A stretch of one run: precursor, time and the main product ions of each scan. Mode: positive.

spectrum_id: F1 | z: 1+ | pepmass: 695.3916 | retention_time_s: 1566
m/z, relative abundance
255.2261, 3
269.9631, 6
286.1183, 4
332.2878, 3
350.1770, 2
353.9438, 2
381.3138, 1
387.2869, 3
390.2831, 5
411.3484, 3
427.9364, 4
429.2632, 7
450.8608, 2
480.5607, 6
484.4710, 4
505.2305, 2
537.4590, 2
554.4883, 3
561.7211, 2
572.5397, 3
580.5818, 2
583.6605, 2
597.5519, 2
598.7231, 1
633.5873, 4
634.3118, 4
637.4415, 12
651.5475, 5
652.4164, 8
660.6367, 6
663.1510, 6
679.7327, 3
695.3814, 100

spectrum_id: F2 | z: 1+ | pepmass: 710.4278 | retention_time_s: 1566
m/z, relative abundance
353.1865, 21
525.2145, 5
581.2772, 41
637.3398, 100
710.4304, 11

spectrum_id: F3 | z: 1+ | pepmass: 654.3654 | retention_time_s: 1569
m/z, relative abundance
173.0484, 18
189.0753, 27
241.0107, 9
295.3142, 13
303.3275, 7
318.2039, 10
341.2811, 61
353.2464, 41
369.4511, 7
374.2630, 15
396.2509, 20
399.3780, 8
472.5009, 8
485.2862, 13
497.2797, 7
515.1123, 7
516.3375, 18
539.2357, 4
566.8757, 21
568.1646, 11
569.2128, 10
570.2130, 9
581.5758, 18
583.6432, 23
595.0767, 31
596.2687, 14
597.2466, 15
599.2680, 100
613.2798, 14
636.8459, 73
638.1345, 11

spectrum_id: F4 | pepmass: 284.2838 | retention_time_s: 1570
m/z, relative abundance
157.1219, 4
171.1655, 3
214.1779, 3
228.2757, 3
247.1948, 8
248.1803, 39
249.1878, 54
266.1822, 63
267.2083, 100

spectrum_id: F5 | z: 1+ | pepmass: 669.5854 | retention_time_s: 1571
m/z, relative abundance
184.0133, 4
283.1850, 11
293.2151, 9
341.2628, 4
363.1480, 12
365.4101, 3
373.3749, 13
431.3635, 7
467.1002, 8
538.3595, 10
582.4634, 6
610.3970, 8
613.3491, 100
614.5489, 42
615.6055, 4
625.5499, 11
651.6369, 8
652.7832, 8

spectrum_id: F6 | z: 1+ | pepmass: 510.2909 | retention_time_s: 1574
m/z, relative abundance
167.9791, 47
449.2385, 100
467.2487, 4
510.2906, 60

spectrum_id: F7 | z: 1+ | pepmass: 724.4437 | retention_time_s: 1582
m/z, relative abundance
285.1945, 6
333.1403, 9
334.3337, 5
347.3097, 10
373.8625, 9
375.3452, 6
379.3386, 14
417.7005, 10
418.3597, 7
420.0823, 10
441.1868, 5
442.2008, 7
443.0846, 10
504.2093, 9
506.3216, 9
532.6967, 8
534.3013, 10
538.5444, 8
583.7422, 9
603.4504, 9
615.2804, 7
623.3746, 5
625.5060, 100
626.7733, 35
628.2846, 10
637.4589, 81
639.0936, 5
656.9091, 8
661.5370, 11
664.4604, 8
671.8269, 5
681.5282, 14
685.8186, 8
692.5822, 13
706.4685, 38
724.4523, 90

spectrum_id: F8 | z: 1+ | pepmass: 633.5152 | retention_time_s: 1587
m/z, relative abundance
194.1144, 61
208.1300, 5
219.1733, 7
220.1301, 100
318.2394, 15
320.2550, 18
327.2258, 11
328.2292, 16
329.2326, 9
336.2497, 15
491.3830, 4
633.5154, 49

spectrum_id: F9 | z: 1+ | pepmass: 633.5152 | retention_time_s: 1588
m/z, relative abundance
153.1392, 8
159.1271, 9
199.1965, 9
216.1763, 24
218.1315, 6
265.2869, 22
266.2821, 6
267.2770, 12
270.2244, 16
275.2565, 12
293.2932, 100
318.2655, 21
325.3750, 12
329.3404, 16
335.2754, 13
336.3426, 6
349.2763, 56
471.3577, 14
473.2682, 9
488.3254, 17
491.3457, 25
536.5337, 15
559.7941, 36
589.7198, 8
590.5351, 16
591.7433, 20
615.7314, 36
616.8963, 6

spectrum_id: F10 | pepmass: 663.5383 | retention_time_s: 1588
m/z, relative abundance
115.1475, 4
163.1128, 6
177.1254, 6
184.0737, 6
273.1835, 12
275.1994, 25
282.2774, 7
290.2134, 12
292.2259, 100
294.2438, 6
346.2354, 4
350.9512, 5
363.2595, 5
425.2167, 6
446.2966, 6
495.2628, 61
551.3274, 70
607.3885, 24
619.1642, 5

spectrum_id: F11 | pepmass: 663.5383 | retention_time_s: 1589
m/z, relative abundance
207.2054, 4
398.1782, 5
422.3830, 5
525.1243, 3
536.2957, 4
578.5316, 4
579.5513, 4
607.3774, 100
645.5891, 5

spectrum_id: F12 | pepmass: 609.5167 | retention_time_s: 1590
m/z, relative abundance
200.1814, 8
263.2014, 7
277.1699, 15
281.0912, 6
294.2624, 28
310.3071, 21
311.3247, 8
312.3209, 23
355.1454, 78
360.3739, 14
367.3495, 8
374.2121, 21
393.1499, 23
408.7673, 7
413.0252, 18
420.5001, 16
422.4796, 9
451.4697, 38
455.3074, 6
467.4089, 9
469.1497, 66
470.2852, 15
494.3778, 7
495.6813, 20
499.0505, 25
507.4084, 14
511.3672, 8
525.0513, 18
534.7497, 10
553.4382, 53
565.6281, 6
566.2485, 16
573.5433, 13
591.7437, 100
592.9465, 28
600.9302, 21

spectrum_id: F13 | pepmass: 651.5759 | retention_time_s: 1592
m/z, relative abundance
147.0307, 7
157.1376, 10
183.0928, 20
185.0409, 9
201.2161, 14
203.0667, 10
205.0880, 9
209.0959, 16
217.1306, 14
223.2019, 22
236.8941, 19
249.1995, 13
257.1741, 8
266.1097, 9
267.1751, 9
277.2094, 20
283.1721, 16
285.2090, 8
287.2700, 12
295.3193, 9
298.2456, 13
311.2329, 9
312.0614, 9
313.2898, 14
339.3882, 14
340.0108, 19
341.1931, 100
348.0511, 19
367.2353, 31
410.2440, 16
511.2805, 8
535.1812, 10
577.6443, 16
592.2234, 28
623.3333, 22
633.3770, 37

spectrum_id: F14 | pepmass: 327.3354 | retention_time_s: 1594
m/z, relative abundance
97.0942, 4
135.0208, 4
174.9609, 12
183.0271, 4
197.1177, 5
229.1814, 5
235.1610, 5
242.9273, 3
250.9128, 100
253.2249, 4
255.3025, 7
259.2775, 4
263.1631, 6
267.1245, 9
271.2258, 4
281.1687, 62
282.0059, 8
290.1402, 4
297.3256, 4
299.3693, 4
309.2251, 37
310.2299, 21
312.2174, 4

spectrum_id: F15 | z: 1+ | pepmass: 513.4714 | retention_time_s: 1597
m/z, relative abundance
230.1837, 13
235.2104, 13
269.1492, 6
300.1351, 6
313.2879, 6
325.2012, 12
327.2754, 4
367.3124, 15
373.0665, 18
387.3872, 14
397.1364, 4
425.2589, 7
428.1741, 20
436.4097, 17
450.3680, 7
451.1762, 11
452.3418, 12
453.2494, 14
455.2195, 7
457.2673, 20
468.2505, 12
469.2003, 11
471.3882, 17
477.9564, 7
486.4412, 7
495.3946, 100
496.4437, 69

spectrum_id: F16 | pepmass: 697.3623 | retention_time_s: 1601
m/z, relative abundance
120.9656, 4
525.1784, 4
577.5166, 12
581.2393, 5
599.4989, 13
637.3025, 100
638.3073, 9

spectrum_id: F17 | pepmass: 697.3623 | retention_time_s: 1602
m/z, relative abundance
294.1744, 4
577.5181, 4
599.5034, 48
637.3157, 100
638.2974, 24
639.5406, 7
652.5143, 5
654.4072, 5
665.5731, 7
679.0460, 4
679.6833, 5
680.4011, 4

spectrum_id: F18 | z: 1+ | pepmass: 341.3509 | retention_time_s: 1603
m/z, relative abundance
82.9092, 4
85.0182, 7
95.1331, 28
109.0563, 9
135.1224, 14
157.0840, 26
177.1128, 23
183.1907, 8
193.0750, 12
201.1594, 12
207.1918, 17
225.1386, 10
229.2406, 8
239.2758, 35
251.1691, 10
252.9775, 15
256.9026, 11
267.1788, 72
269.1482, 100
278.1164, 14
283.2658, 33
285.2215, 51
295.1124, 9
296.2618, 58
301.3122, 5
306.1228, 6
308.9967, 6
311.0988, 13
323.2790, 58
324.1984, 27
325.0835, 76
325.8232, 6

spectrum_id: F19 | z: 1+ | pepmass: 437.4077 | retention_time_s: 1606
m/z, relative abundance
154.0130, 58
171.0357, 100
322.9704, 4
324.7192, 5
419.4624, 16
420.3370, 31

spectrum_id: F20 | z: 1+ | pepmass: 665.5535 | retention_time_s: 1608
m/z, relative abundance
175.1475, 3
179.1425, 6
210.1847, 3
259.2053, 7
276.2310, 8
277.2154, 51
294.2419, 100
337.0226, 4
609.2710, 10

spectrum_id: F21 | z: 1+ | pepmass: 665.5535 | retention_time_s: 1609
m/z, relative abundance
277.1982, 5
293.3554, 4
294.1564, 100
296.3357, 4
298.1971, 4
310.2470, 4
312.2634, 7
328.1623, 6
352.3170, 13
368.4092, 4
372.3828, 7
589.5812, 4
607.5182, 33
609.2588, 35
610.1829, 6
647.4402, 4

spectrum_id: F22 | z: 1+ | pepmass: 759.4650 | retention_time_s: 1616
m/z, relative abundance
217.0491, 12
219.0620, 20
468.2426, 24
503.2240, 3
504.1127, 4
524.2512, 100
574.3149, 4
605.5396, 4
629.4420, 10
630.2817, 65
685.8359, 9
686.5262, 13
741.5406, 6
742.4579, 12

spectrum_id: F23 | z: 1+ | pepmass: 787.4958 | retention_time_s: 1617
m/z, relative abundance
221.2133, 6
221.9614, 7
239.0922, 9
333.2304, 7
348.2258, 7
362.2841, 5
461.5209, 5
473.7099, 7
491.6573, 9
503.2086, 9
506.3812, 8
508.4969, 15
520.9128, 11
524.1307, 40
548.3895, 6
549.4106, 23
550.1468, 9
599.5973, 6
609.5187, 7
615.4578, 14
623.4409, 11
628.5906, 7
630.3077, 6
652.7614, 6
685.3848, 6
689.5735, 15
700.4176, 9
702.4338, 9
715.6241, 6
716.9746, 5
729.7281, 8
744.6298, 21
751.5074, 5
764.1184, 10
769.5527, 100
770.6270, 29

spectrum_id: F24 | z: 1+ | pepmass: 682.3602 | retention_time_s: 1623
m/z, relative abundance
353.1849, 5
525.1783, 12
581.2365, 49
637.2991, 100

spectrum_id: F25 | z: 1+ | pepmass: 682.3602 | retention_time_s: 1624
m/z, relative abundance
183.1748, 9
208.0520, 13
219.0934, 19
281.1937, 25
313.2111, 16
426.3005, 36
461.3888, 19
527.4687, 9
532.2917, 63
550.6985, 16
552.6241, 28
583.5670, 41
584.2270, 16
585.6325, 20
597.5909, 24
623.8224, 42
637.3281, 60
638.6941, 19
645.7032, 16
654.3251, 18
662.2584, 11
664.8243, 100

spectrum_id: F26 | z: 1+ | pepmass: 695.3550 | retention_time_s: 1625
m/z, relative abundance
280.9250, 18
334.7942, 14
355.2696, 22
391.1072, 9
400.9943, 33
403.1861, 12
416.3316, 28
431.3165, 12
435.4283, 36
437.1483, 10
438.3346, 23
508.3395, 18
509.4536, 10
521.1136, 19
528.8179, 22
543.5257, 13
551.6048, 23
555.6432, 25
565.6534, 34
595.6266, 16
597.6245, 16
609.0417, 45
610.1313, 30
621.4559, 31
623.7946, 8
631.4400, 9
635.2821, 19
636.5516, 38
637.3784, 12
649.5796, 22
650.7163, 84
652.6765, 11
665.3218, 16
668.9213, 23
677.4451, 100
678.4856, 17

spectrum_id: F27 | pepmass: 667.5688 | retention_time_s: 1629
m/z, relative abundance
292.3458, 14
299.2314, 24
307.2995, 11
355.2610, 11
374.9101, 6
391.3410, 8
411.2015, 13
430.1976, 12
465.4265, 7
477.5762, 7
479.3475, 22
481.5781, 17
485.2483, 7
489.8301, 5
527.3018, 10
581.9791, 14
609.3400, 8
611.3163, 100
612.1444, 22
617.3002, 13
649.2850, 27
650.4030, 16
657.9441, 10

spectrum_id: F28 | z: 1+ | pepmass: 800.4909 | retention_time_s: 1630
m/z, relative abundance
167.0912, 3
221.0476, 10
239.1906, 5
334.1863, 6
366.2632, 9
398.2385, 5
421.2811, 4
437.1640, 7
446.0464, 7
503.4383, 11
508.2831, 3
562.3586, 36
565.3889, 4
612.4486, 3
654.4106, 4
655.5612, 5
658.4901, 3
659.5477, 17
684.4590, 3
699.4471, 18
702.5674, 4
713.2782, 17
715.4897, 8
721.9901, 4
727.4132, 6
738.6135, 7
739.9965, 5
742.5645, 10
755.4460, 4
756.2720, 4
757.4835, 20
764.4396, 6
765.5286, 4
781.2896, 6
782.4886, 100
783.5886, 21

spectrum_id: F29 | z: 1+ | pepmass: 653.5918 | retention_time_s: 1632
m/z, relative abundance
99.0261, 5
329.0962, 18
352.9996, 4
385.1588, 4
409.0623, 16
485.0930, 5
541.1560, 61
597.2186, 100

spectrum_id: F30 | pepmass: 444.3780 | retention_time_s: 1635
m/z, relative abundance
169.1371, 5
187.0974, 5
195.2338, 4
217.0190, 12
230.2330, 4
231.0990, 13
234.0866, 20
255.1880, 3
290.1853, 9
311.2967, 9
319.2744, 8
327.2347, 14
334.2706, 11
340.8118, 18
346.0774, 10
356.3629, 8
358.1005, 8
358.9310, 3
360.0447, 23
361.6768, 17
362.2953, 5
371.9443, 13
381.3027, 22
385.4717, 6
387.0620, 17
388.2755, 28
389.1406, 3
399.4582, 41
401.1583, 7
408.1189, 11
412.4365, 10
426.3593, 100
427.2855, 74
428.3485, 25
429.1555, 48

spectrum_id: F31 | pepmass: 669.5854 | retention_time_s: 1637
m/z, relative abundance
172.0695, 6
230.0500, 9
242.1356, 10
256.0829, 9
263.2319, 7
280.2612, 32
281.2549, 5
296.2460, 11
298.1766, 56
316.2872, 4
332.2413, 13
354.3200, 25
355.2823, 5
372.2487, 11
426.4034, 4
455.4183, 7
469.4003, 5
611.4758, 100

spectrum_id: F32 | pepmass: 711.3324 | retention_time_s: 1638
m/z, relative abundance
218.0948, 66
308.2778, 18
399.4437, 48
414.3688, 21
444.8768, 28
455.2640, 20
467.4613, 64
520.9791, 67
538.6595, 51
569.5273, 20
588.4525, 45
590.3231, 25
592.4767, 54
596.4439, 23
602.5582, 35
611.8159, 45
612.6475, 100
613.6245, 76
625.2235, 25
625.9561, 61
635.6676, 40
637.4697, 19
638.1757, 26
639.7218, 19
647.2548, 46
649.4858, 29
652.5800, 48
653.5258, 41
674.6465, 26
675.4026, 73
676.6641, 93
692.6354, 62
693.4049, 37
694.3849, 71
697.0925, 43
705.2954, 26

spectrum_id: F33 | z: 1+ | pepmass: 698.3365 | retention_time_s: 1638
m/z, relative abundance
99.0260, 3
329.0956, 7
330.0997, 5
409.0613, 4
410.0656, 3
541.1551, 15
542.1580, 39
597.2177, 20
598.2208, 100
653.2789, 6
654.2830, 81

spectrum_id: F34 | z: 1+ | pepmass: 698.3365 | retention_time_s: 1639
m/z, relative abundance
369.2086, 4
456.3299, 4
527.4876, 5
541.7232, 4
558.6361, 4
600.6234, 41
601.5486, 20
613.9741, 5
616.9420, 4
621.3680, 3
641.8620, 4
653.4229, 27
654.3536, 100
681.4792, 18

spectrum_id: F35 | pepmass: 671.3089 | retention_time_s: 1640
m/z, relative abundance
172.0342, 10
227.2684, 16
233.0428, 10
252.1883, 13
265.1947, 15
299.3035, 43
316.3661, 14
317.8344, 31
347.2156, 13
355.3141, 20
361.1347, 11
390.2731, 30
391.1067, 24
392.3077, 15
405.1120, 16
408.2197, 12
447.3652, 32
455.3459, 17
481.2885, 10
502.3624, 11
529.4442, 10
551.5648, 24
552.5508, 15
566.1885, 17
573.2883, 41
594.6448, 17
612.5414, 76
613.3369, 17
616.1086, 10
621.4887, 20
626.6496, 20
627.3722, 63
629.3344, 46
638.5465, 10
652.5903, 100
653.8738, 22

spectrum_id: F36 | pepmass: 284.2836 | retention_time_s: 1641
m/z, relative abundance
150.1220, 5
157.1347, 3
164.1623, 4
178.1752, 3
185.1709, 4
192.1687, 4
213.1140, 4
227.1978, 4
247.2365, 6
248.2187, 49
249.2051, 52
266.2197, 85
267.2081, 100

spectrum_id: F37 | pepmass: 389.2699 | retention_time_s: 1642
m/z, relative abundance
170.1219, 11
206.0954, 26
207.1022, 6
306.2292, 62
372.2427, 100
373.1523, 15

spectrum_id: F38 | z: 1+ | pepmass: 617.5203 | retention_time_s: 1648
m/z, relative abundance
318.2393, 1
319.2421, 1
336.2498, 12
338.2643, 1
617.5201, 100

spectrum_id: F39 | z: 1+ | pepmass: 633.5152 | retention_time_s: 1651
m/z, relative abundance
165.1120, 6
194.1145, 100
206.1144, 87
208.1303, 5
220.1301, 84
318.2396, 29
320.2551, 33
323.2298, 4
336.2499, 33
337.2448, 7
473.3708, 4
491.3784, 3
633.5153, 54

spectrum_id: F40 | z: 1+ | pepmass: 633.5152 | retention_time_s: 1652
m/z, relative abundance
155.0589, 7
164.0963, 8
179.0055, 14
181.0142, 11
194.1115, 14
207.2298, 21
265.2621, 28
267.2124, 27
275.1932, 12
285.1178, 18
293.2271, 75
294.2790, 17
295.1754, 11
297.0048, 8
304.2316, 7
318.2234, 100
329.2225, 7
334.3068, 8
336.3256, 23
341.1027, 9
349.3867, 43
350.1884, 8
477.5853, 15
492.3738, 22
521.2335, 7
525.8782, 12
535.6241, 14
547.7681, 10
549.1295, 24
559.5930, 37
571.0816, 23
575.4186, 14
577.8750, 12
615.5704, 21
616.9892, 62
628.3289, 27

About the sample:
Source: Mus musculus
MS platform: LTQ Orbitrap Velos
Sample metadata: time: 6 days; method: LC-MS/MS lipidomics, positive mode, C18 150 mm; extract: MPLEx chloroform/methanol, lipid phase; strain: C57BL/6J; treatment: mock (PBS); material: brain cortex
Study: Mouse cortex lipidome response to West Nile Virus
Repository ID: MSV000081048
